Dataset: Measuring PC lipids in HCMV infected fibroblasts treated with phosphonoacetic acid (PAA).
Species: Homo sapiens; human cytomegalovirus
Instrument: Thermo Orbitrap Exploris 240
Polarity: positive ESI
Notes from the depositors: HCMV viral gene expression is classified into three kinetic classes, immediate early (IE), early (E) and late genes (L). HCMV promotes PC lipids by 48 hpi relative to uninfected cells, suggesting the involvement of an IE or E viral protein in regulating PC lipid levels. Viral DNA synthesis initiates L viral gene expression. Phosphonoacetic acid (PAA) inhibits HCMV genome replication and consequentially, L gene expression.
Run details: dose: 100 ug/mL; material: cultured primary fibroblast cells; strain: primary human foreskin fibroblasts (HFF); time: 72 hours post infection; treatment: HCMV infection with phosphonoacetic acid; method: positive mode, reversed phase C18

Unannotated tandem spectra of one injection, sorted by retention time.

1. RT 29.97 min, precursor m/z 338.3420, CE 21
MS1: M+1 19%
strong (>30%): 338.3417
medium (5-30%): 288.9450 271.8254 271.1087 117.0488 104.1167

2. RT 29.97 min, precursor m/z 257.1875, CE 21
strong (>30%): 257.1879
medium (5-30%): 145.8259 144.8862

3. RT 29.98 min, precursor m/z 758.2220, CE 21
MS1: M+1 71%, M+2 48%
strong (>30%): 758.2208
medium (5-30%): 503.1066 429.0894 415.0371 359.0279 355.0697 341.0173 299.0621 281.0510 221.0843 203.0856 149.0448
weak (<5%): 521.4103 347.9818 335.0060 295.1033 239.0943 225.0435 189.8996 124.0778 105.9805

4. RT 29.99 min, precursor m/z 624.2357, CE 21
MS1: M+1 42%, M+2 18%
strong (>30%): 624.2350 590.8906 581.6133 442.4653 369.1225 295.1021 281.2165 239.0942 229.2529 221.0836 101.9085 87.9589

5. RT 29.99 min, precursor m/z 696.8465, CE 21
strong (>30%): 203.0853
medium (5-30%): 122.8845 105.0108 101.9740 90.9414 76.0034

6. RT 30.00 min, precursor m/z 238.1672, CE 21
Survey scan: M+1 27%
strong (>30%): 238.1673
medium (5-30%): 132.0889 131.0857 128.0970 64.9010

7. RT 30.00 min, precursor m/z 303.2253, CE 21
strong (>30%): 176.0138 174.0769 174.0683 137.1050 102.1278

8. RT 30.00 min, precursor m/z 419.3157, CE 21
strong (>30%): 326.3728 290.7032 264.1768 144.9878 91.0206 89.9469 71.0853
